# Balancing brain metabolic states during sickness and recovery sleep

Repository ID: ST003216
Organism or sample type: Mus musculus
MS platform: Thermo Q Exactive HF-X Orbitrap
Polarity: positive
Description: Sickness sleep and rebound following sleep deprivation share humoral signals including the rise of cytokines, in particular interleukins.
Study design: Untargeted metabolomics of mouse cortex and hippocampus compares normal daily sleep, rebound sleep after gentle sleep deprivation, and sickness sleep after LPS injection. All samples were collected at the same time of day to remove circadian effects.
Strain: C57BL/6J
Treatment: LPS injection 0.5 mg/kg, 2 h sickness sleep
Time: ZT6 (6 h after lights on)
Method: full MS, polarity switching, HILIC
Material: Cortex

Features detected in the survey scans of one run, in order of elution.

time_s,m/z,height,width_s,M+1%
513,634.5932,9.2e5,10,-
513,80.9636,5.8e5,8,-
513,125.6111,4.8e5,7,-
515,361.0868,4.5e6,10,-
515,259.3196,3.0e6,8,-
515,256.9082,2.7e6,8,-
515,393.0771,2.5e6,9,-
515,252.0357,1.7e6,8,-
515,626.5816,9.5e5,10,-
515,305.0841,7.8e5,4,-
515,238.9250,5.4e5,11,-
516,261.6043,4.3e6,4,-
516,283.1094,3.8e6,10,-
516,515.2123,3.7e6,7,-
516,127.0189,3.5e6,10,-
516,98.9841,3.0e6,7,-
516,233.1130,1.8e6,12,-
516,115.0946,8.9e5,123,-
516,813.6007,8.3e5,12,-
516,100.1119,5.0e5,16,-
517,336.0868,3.4e6,11,-
517,145.0441,1.6e6,11,-
517,215.1640,6.4e5,78,-
519,389.1787,5.8e6,7,-
520,215.0693,3.1e6,7,-
520,186.1058,1.5e6,4,-
521,230.0954,5.3e6,10,-
521,72.0551,1.6e6,7,-
521,426.0467,1.3e6,4,-
523,115.0501,3.2e6,11,-
523,115.0694,1.6e6,14,-
525,132.5188,5.8e6,16,-
525,72.0552,2.5e6,4,-
525,87.0168,1.5e6,11,-
525,94.0620,1.1e6,18,-
525,87.0552,7.8e5,10,-
526,479.1390,5.6e6,8,-
526,87.0160,2.1e6,11,-
526,348.1218,1.0e6,11,-
527,349.0666,3.5e6,11,-
527,264.1427,3.4e6,8,-
527,65.7853,1.6e6,8,-
527,65.7858,1.4e6,7,-
528,695.1319,5.1e6,10,39
528,87.0786,2.8e6,11,-
528,131.6349,2.2e6,7,-
528,238.9258,9.0e5,26,-
529,343.1639,4.0e6,18,-
529,132.5203,2.1e6,11,-
530,666.1310,1.4e6,9,-
531,261.1440,3.7e6,9,-
531,255.1446,1.9e6,9,-
532,83.0603,5.3e6,8,-
532,655.1527,1.2e6,4,-
533,110.0269,1.5e6,6,-
533,112.9996,1.3e6,8,-
533,519.1780,1.2e6,6,-
535,132.0857,3.2e6,6,-
535,120.0654,2.4e6,7,-
535,291.0641,2.0e6,8,-
535,170.0922,1.6e6,18,-
535,210.1335,1.0e6,13,-
536,615.1739,5.6e6,10,25
536,542.0677,5.4e6,9,20
536,233.0588,4.4e6,11,-
536,189.1231,2.2e6,8,-
536,100.0214,1.2e6,10,-
536,73.7896,7.8e5,7,-
536,199.1691,7.1e5,4,-
536,83.1390,5.5e5,4,-
536,76.0214,4.1e5,7,-
537,309.0885,3.1e6,9,-
537,162.0218,2.3e6,10,-
537,428.0359,2.0e6,8,-
537,524.0572,1.9e6,8,-
537,73.7890,1.4e6,9,-
537,445.1194,1.3e6,13,-
537,142.0320,1.2e6,9,-
537,245.0587,1.1e6,11,-
537,77.2721,5.4e5,6,-
538,77.0212,4.0e6,10,-
538,147.0857,2.5e6,12,-
538,308.0460,2.1e6,11,-
539,358.1635,1.6e6,9,-
539,85.0282,1.2e6,6,-
539,290.0800,1.0e6,10,-
540,308.1324,1.5e6,13,-
540,308.1051,1.0e6,8,-
540,107.0603,6.9e5,8,-
541,330.0724,3.3e6,16,-
541,146.5589,1.4e6,8,-
541,147.5963,1.4e6,10,-
541,112.0392,1.2e6,10,-
541,85.0413,1.0e6,11,-
541,130.4822,8.3e5,8,-
541,129.6195,7.5e5,8,-
541,129.0909,7.5e5,10,-
542,147.0692,3.6e6,8,-
542,147.0656,3.2e6,7,-
542,247.1663,6.3e5,53,-
542,214.0991,6.0e5,22,-
542,75.0310,4.3e5,10,-
544,169.0582,1.6e6,7,-
544,130.0440,1.3e6,10,-
545,85.0283,3.8e6,7,-
545,104.0782,2.1e6,4,-
545,190.1185,2.0e6,8,-
545,147.0837,1.9e6,11,-
545,489.1918,1.8e6,6,-
545,145.0495,1.2e6,8,-
545,172.0603,9.1e5,9,-
545,156.1382,4.9e5,13,-
546,147.0916,6.0e6,8,-
546,131.0338,2.1e6,9,-
546,105.0671,1.3e6,4,-
546,136.0636,7.7e5,9,-
546,212.0697,6.4e5,11,-
546,89.0547,4.2e5,7,-
547,69.0335,6.4e6,4,-
547,97.0284,2.2e6,9,-
547,425.0436,1.6e6,8,-
547,351.0323,6.9e5,6,-
547,195.0878,5.2e5,97,-
548,365.1049,4.7e6,9,15
548,127.0389,2.5e6,9,-
548,86.0533,1.3e6,9,-
548,295.1131,1.0e6,6,-
548,86.0662,1.0e6,6,-
549,80.0494,5.7e6,11,-
549,82.0650,2.6e6,11,-
549,367.1492,1.4e6,11,-
549,381.0784,9.3e5,6,-
549,170.0422,6.0e5,9,-
549,212.1199,5.2e5,16,-
549,111.1167,5.0e5,10,-
550,446.1860,3.4e6,7,18
550,68.0495,2.1e6,9,-
550,314.1461,5.1e5,8,-
550,266.1229,4.4e5,6,-
550,202.0709,3.8e5,7,-
551,90.0549,6.0e6,11,-
551,128.0705,3.0e6,10,-
551,315.1578,2.8e6,9,-
551,184.0804,1.9e6,10,-
551,256.0925,7.9e5,8,-
551,207.1338,6.5e5,6,-
551,251.1235,5.8e5,7,-
551,180.1593,4.5e5,11,-
551,147.1146,4.4e5,6,-
551,213.0940,3.7e5,8,-
552,184.0677,4.7e6,10,-
552,206.0551,1.7e6,12,-
552,146.1317,7.7e5,12,-
552,199.1690,7.5e5,8,-
552,149.1172,5.3e5,8,-
552,195.1228,3.3e5,6,-
554,326.0215,3.6e6,8,-
554,491.0768,7.2e5,6,-
554,768.1217,6.8e5,7,-
554,193.9976,5.7e5,7,-
554,491.1565,4.6e5,6,-
554,158.1377,3.8e5,12,-
555,427.1054,7.6e5,7,-
555,104.1068,6.0e5,22,-
555,389.9928,5.9e5,4,-
555,166.0263,4.5e5,7,-
556,124.9998,5.1e6,12,-
556,279.1183,3.4e6,7,14
556,176.0354,3.1e6,9,-
556,395.1605,1.1e6,8,-
556,245.1127,7.6e5,4,-
556,184.8014,6.4e5,11,-
556,183.3492,6.1e5,13,-
556,421.1104,3.7e5,9,-
557,74.0235,4.0e6,4,-
557,86.0963,2.4e6,10,-
557,423.0741,1.5e6,6,-
557,156.0419,1.0e6,13,-
557,123.1167,5.5e5,25,-
557,146.1039,5.3e5,8,-
557,127.0753,4.4e5,11,-
557,213.0945,4.2e5,18,-
557,193.1335,4.1e5,47,-
557,345.0712,3.6e5,9,-
558,144.0655,4.7e6,8,-
558,70.0287,3.1e6,4,-
558,399.1286,2.0e6,9,-
558,359.1206,6.4e5,9,-
558,323.1080,6.2e5,7,-
558,544.4562,5.5e5,19,-
558,429.0881,5.2e5,14,-
559,98.0236,4.7e6,9,-
559,351.1027,2.5e6,9,-
559,455.0641,1.4e6,6,-
559,193.0819,1.2e6,9,-
559,184.0874,1.1e6,7,-
559,159.0417,7.6e5,10,-
559,327.2525,7.3e5,23,-
559,646.1739,6.1e5,6,-
559,242.0592,5.8e5,8,-
